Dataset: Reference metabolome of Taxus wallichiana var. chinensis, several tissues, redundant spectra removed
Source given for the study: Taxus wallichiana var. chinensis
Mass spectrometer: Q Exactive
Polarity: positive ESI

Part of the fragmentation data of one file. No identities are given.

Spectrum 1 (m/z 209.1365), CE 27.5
m/e	RA
122.068	999
121.065	562
209.137	157
135.100	32
164.079	23

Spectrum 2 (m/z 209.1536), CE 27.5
m/e	RA
121.101	999
109.065	965
209.152	820
115.076	562
107.086	546
81.071	475
149.096	437
165.127	388
93.070	380
191.143	335
69.071	322
109.101	315
97.065	314
95.049	292

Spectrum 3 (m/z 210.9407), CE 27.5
m/e	RA
210.941	999
112.896	430
117.139	310
57.034	292
73.029	287
153.998	235
72.016	210

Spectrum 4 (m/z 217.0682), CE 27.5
m/e	RA
217.068	999
125.231	21
183.951	20
205.108	20
102.790	19
61.200	18
67.540	18
65.764	17
69.328	17

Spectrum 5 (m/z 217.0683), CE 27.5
m/e	RA
217.068	999
97.279	23
166.165	22
135.813	21

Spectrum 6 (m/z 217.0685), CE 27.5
m/e	RA
217.068	999
156.975	65
198.985	59
145.035	22
101.009	15
174.985	14
114.858	8
61.014	7

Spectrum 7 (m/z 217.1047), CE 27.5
m/e	RA
217.105	999
111.045	9
69.034	8
199.077	8
65.021	5
74.044	5
83.050	5
85.029	5
159.161	5

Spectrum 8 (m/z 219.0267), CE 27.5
m/e	RA
219.027	999
171.388	485
130.031	482
183.769	464
59.935	460
57.621	441
74.216	430
56.674	420
54.841	419
64.103	407
64.712	397
50.237	394

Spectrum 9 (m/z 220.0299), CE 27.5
m/e	RA
70.066	999
202.107	660
73.029	625
109.029	491
88.861	450
85.885	351

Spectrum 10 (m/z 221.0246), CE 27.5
m/e	RA
104.107	999
221.026	114
91.087	53
54.073	50

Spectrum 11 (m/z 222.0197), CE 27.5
m/e	RA
222.020	999
86.097	266
162.945	184
112.009	16
60.076	14

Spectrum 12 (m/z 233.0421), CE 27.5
m/e	RA
233.042	999
92.185	731
217.084	617
111.172	609
217.741	587
91.492	559
87.339	519
79.121	504
116.349	497
61.081	479
95.679	464

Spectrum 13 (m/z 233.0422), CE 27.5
m/e	RA
233.042	999
180.954	215
76.916	191
54.046	159

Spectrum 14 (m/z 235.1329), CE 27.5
m/e	RA
235.131	999
189.128	520
175.112	373
119.086	344
217.122	309
147.117	307
107.086	298
83.050	291
105.070	248
133.101	228
161.132	208
109.065	195
93.070	192
175.076	192

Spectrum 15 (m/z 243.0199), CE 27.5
m/e	RA
219.020	999
220.021	675
243.019	670
98.976	620
201.008	362
177.010	302
182.996	278
84.960	256
116.986	256
119.019	234
160.046	196
56.966	166
225.007	82
202.011	68

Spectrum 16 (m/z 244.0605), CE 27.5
m/e	RA
244.060	999

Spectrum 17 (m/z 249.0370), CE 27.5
m/e	RA
249.037	999
93.138	505
101.543	490
220.335	452
64.724	450
116.147	430
56.138	423
50.450	403
51.785	387
59.859	360

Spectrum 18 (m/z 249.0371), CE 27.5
m/e	RA
249.037	999
72.081	811
178.076	519
101.115	498

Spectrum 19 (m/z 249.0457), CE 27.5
m/e	RA
161.030	999
119.019	901
143.019	815
101.009	622
189.024	355
98.976	344
249.048	304
177.024	265
196.015	227
173.012	168
145.035	159
159.014	152
143.002	148
131.019	139

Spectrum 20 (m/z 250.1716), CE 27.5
m/e	RA
250.171	999
235.148	874
221.132	141
207.117	132
193.101	109
208.124	91
220.125	69
209.132	64
179.085	63
222.140	54
194.109	36
206.109	34

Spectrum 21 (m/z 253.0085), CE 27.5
m/e	RA
253.008	999
75.900	51
110.903	47
199.325	46
183.316	44
92.704	43
62.710	38
50.541	37
55.200	34
58.344	34

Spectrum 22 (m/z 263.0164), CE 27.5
m/e	RA
263.016	999
143.019	299
161.029	179
123.929	170
148.185	156

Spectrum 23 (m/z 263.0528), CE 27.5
m/e	RA
263.052	999
161.030	599
143.019	252
215.001	138
119.020	131
53.053	101

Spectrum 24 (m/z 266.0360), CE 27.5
m/e	RA
261.031	999
224.069	331
206.058	147
158.036	140
219.021	133
243.020	124
120.020	118
98.976	107
101.009	106
144.020	104
102.010	98
182.997	95
84.960	93
176.047	87

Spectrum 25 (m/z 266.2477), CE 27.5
m/e	RA
266.248	999

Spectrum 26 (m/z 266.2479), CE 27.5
m/e	RA
266.248	999
74.061	6
95.061	6

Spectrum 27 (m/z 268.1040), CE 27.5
m/e	RA
136.062	999
268.104	66

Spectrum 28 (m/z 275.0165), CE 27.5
m/e	RA
275.016	999
77.049	289
119.020	262
84.077	255
198.921	224
59.958	217

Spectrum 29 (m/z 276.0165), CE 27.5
m/e	RA
253.000	999
276.016	332
234.990	259
188.984	258
83.061	209
158.974	196
170.974	186
132.958	157
216.980	154
90.948	69
198.969	69
72.938	62
112.076	58
120.959	51

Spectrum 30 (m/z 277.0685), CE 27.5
m/e	RA
157.034	999
235.066	851
217.055	647
119.019	619
101.009	613
253.076	550
185.029	477
143.019	443
199.044	414
161.029	380
175.045	363
145.034	346
183.051	301
167.018	182

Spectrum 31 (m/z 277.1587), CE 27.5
m/e	RA
235.169	999
277.157	255
179.107	183
57.071	175
262.135	57
249.164	53
259.149	47
119.086	43
244.125	37
234.141	36
219.138	34
121.102	31
105.070	29
219.116	29

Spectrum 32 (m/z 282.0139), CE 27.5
m/e	RA
98.976	999
258.997	523
104.107	410
192.046	375
116.986	367
198.968	292
277.009	273
180.957	246
143.001	102
188.026	97
56.966	95
161.029	94
264.063	82
223.028	80

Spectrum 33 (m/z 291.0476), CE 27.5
m/e	RA
291.047	999
129.065	74
117.110	57
234.207	56

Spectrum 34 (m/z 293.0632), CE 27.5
m/e	RA
293.063	999
269.055	101
251.044	76
178.141	47

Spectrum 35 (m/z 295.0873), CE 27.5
m/e	RA
277.077	999
295.087	655
157.034	150
185.029	146
175.045	127
161.029	126
119.019	103
203.040	100
199.045	73
201.061	71
183.050	61
143.019	59
217.056	51
259.067	49

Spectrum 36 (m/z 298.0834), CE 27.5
m/e	RA
211.015	999
207.044	681
298.083	455
98.976	271
274.975	267
178.988	185
195.020	175
116.986	166
136.062	130
292.985	104
254.094	93
238.062	88
152.056	71
239.069	57

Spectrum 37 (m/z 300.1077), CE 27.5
m/e	RA
124.039	999
300.108	272

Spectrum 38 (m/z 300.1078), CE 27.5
m/e	RA
124.039	999
300.107	271

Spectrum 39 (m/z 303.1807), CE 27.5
m/e	RA
171.014	999
303.180	352
153.004	225
237.097	206
155.019	188
221.103	112
137.009	28

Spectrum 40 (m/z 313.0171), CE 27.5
m/e	RA
313.017	999
214.849	311
174.990	273
235.772	263

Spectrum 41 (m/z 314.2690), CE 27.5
m/e	RA
60.045	999
314.272	31
105.034	26
296.258	25

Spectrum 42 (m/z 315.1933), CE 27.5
m/e	RA
315.193	999
81.071	23
237.127	23
123.142	15
255.048	15
53.924	12

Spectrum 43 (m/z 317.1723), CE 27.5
m/e	RA
317.172	999
60.045	335
61.048	26
78.878	13

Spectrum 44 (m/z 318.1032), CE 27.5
m/e	RA
277.077	999
295.087	457
157.035	144
175.045	95
185.030	94
161.029	93
119.019	81
199.045	75
253.076	75
203.040	66
235.066	61
101.009	56
143.019	49
217.056	49

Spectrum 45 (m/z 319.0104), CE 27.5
m/e	RA
319.010	999
98.976	176
258.984	137
179.023	116
214.954	106
221.045	100
228.970	86
232.964	81
276.991	69
246.981	65
202.074	63
196.944	59
161.012	50
116.986	45

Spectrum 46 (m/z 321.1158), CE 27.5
m/e	RA
321.118	999
231.072	30
85.029	11
219.070	11
141.066	7
245.050	7

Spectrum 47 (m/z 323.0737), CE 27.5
m/e	RA
323.074	999
132.434	22
120.814	19
68.868	18
180.422	18
116.379	17

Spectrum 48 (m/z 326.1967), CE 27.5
m/e	RA
171.014	999
303.180	420
153.003	336
155.019	181
237.097	174
137.008	59
221.102	52
285.170	36
219.086	33
194.030	28

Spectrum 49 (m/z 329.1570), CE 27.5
m/e	RA
329.157	999
137.060	39
213.091	29
231.102	14
297.111	13
311.163	13
251.070	12
161.060	9
311.128	9

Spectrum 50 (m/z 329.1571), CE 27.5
m/e	RA
329.157	999
279.101	26
201.037	19
219.080	18
162.067	14
247.077	13
207.028	12
218.068	12

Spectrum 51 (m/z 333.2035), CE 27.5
m/e	RA
333.203	999
315.192	144
269.105	18
115.836	13
120.446	12
251.482	12
67.169	11
68.139	11

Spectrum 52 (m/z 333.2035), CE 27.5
m/e	RA
333.203	999
255.138	21
273.150	21
269.106	20
211.111	17
135.080	13
227.143	13
91.055	12
180.094	12
327.307	12
308.362	11
326.783	10
53.046	9
61.073	9

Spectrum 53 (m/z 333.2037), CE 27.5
m/e	RA
333.203	999
57.005	15
59.081	14
319.215	14
67.054	13

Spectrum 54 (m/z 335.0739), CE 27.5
m/e	RA
335.072	999
70.066	58
98.976	50
112.076	48
128.071	48
251.043	44
113.035	42
158.996	41
317.026	36
86.097	35
235.066	33
85.029	32
326.900	31
329.829	30

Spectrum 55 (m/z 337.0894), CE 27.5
m/e	RA
337.088	999
232.840	17
103.005	16
328.234	16
75.093	13

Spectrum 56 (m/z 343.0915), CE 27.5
m/e	RA
98.976	999
343.088	638
221.033	526
179.023	439
239.044	329
161.012	299
116.986	298
209.033	251
131.002	131
191.023	128
149.013	119
158.996	115
143.002	109
283.070	108

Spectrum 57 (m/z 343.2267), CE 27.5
m/e	RA
283.205	999
343.224	976
107.086	797
135.081	701
93.070	589
133.101	569
161.096	534
145.101	505
119.086	482
95.086	381
95.050	377
81.034	297
227.142	253
157.101	243

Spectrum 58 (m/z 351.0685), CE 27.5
m/e	RA
351.068	999
267.420	11
56.909	10
158.412	10

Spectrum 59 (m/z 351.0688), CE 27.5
m/e	RA
351.068	999
251.044	13
322.654	13
194.121	12
232.191	12
50.025	9

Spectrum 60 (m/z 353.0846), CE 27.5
m/e	RA
353.085	999
232.999	16
69.569	14
249.765	12
71.378	11
85.193	11
